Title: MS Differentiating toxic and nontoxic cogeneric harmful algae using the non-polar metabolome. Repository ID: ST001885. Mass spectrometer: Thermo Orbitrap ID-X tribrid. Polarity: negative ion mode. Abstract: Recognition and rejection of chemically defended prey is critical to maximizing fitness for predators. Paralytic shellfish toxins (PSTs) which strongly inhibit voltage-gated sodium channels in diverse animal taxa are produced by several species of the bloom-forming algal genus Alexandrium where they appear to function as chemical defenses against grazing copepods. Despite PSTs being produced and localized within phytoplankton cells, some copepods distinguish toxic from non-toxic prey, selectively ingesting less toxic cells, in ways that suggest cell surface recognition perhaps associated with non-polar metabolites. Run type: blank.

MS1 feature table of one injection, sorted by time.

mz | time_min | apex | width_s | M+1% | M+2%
549.018 | 8.12 | 6.0e4 | 42 | - | -
513.036 | 8.12 | 5.5e4 | 145 | - | -
359.013 | 8.12 | 5.3e4 | 17 | - | -
188.998 | 8.12 | 5.1e4 | 66 | - | -
388.985 | 8.12 | 4.8e4 | 17 | - | -
1165.989 | 8.12 | 4.6e4 | 79 | - | -
629.043 | 8.12 | 4.6e4 | 37 | - | -
216.990 | 8.12 | 4.6e4 | 35 | - | -
681.036 | 8.12 | 4.4e4 | 26 | - | -
739.059 | 8.12 | 4.3e4 | 52 | - | -
649.010 | 8.12 | 4.3e4 | 22 | - | -
212.998 | 8.12 | 4.1e4 | 8 | - | -
503.015 | 8.12 | 4.1e4 | 20 | - | -
632.998 | 8.12 | 4.0e4 | 23 | - | -
551.034 | 8.13 | 8.9e4 | 124 | - | -
500.853 | 8.13 | 8.7e4 | 5 | - | -
426.982 | 8.13 | 7.1e4 | 8 | - | -
514.894 | 8.13 | 7.1e4 | 8 | - | -
341.145 | 8.13 | 6.9e4 | 12 | - | -
365.004 | 8.13 | 6.4e4 | 24 | - | -
362.969 | 8.13 | 6.4e4 | 6 | - | -
330.963 | 8.13 | 6.3e4 | 7 | - | -
262.995 | 8.13 | 6.2e4 | 36 | - | -
515.052 | 8.13 | 5.9e4 | 30 | - | -
312.973 | 8.13 | 5.7e4 | 6 | - | -
547.059 | 8.13 | 5.1e4 | 20 | - | -
458.989 | 8.13 | 5.1e4 | 20 | - | -
406.995 | 8.13 | 4.9e4 | 59 | - | -
434.863 | 8.13 | 4.8e4 | 11 | - | -
650.868 | 8.13 | 4.6e4 | 11 | - | -
593.082 | 8.13 | 4.4e4 | 7 | - | -
761.061 | 8.13 | 4.3e4 | 25 | - | -
759.045 | 8.13 | 4.3e4 | 28 | - | -
255.027 | 8.13 | 4.2e4 | 10 | - | -
398.990 | 8.13 | 4.1e4 | 61 | - | -
397.889 | 8.14 | 1.1e5 | 7 | - | -
523.002 | 8.14 | 7.7e4 | 28 | - | -
197.963 | 8.14 | 7.3e4 | 8 | - | -
675.045 | 8.14 | 7.0e4 | 4 | - | -
312.992 | 8.14 | 6.2e4 | 63 | - | -
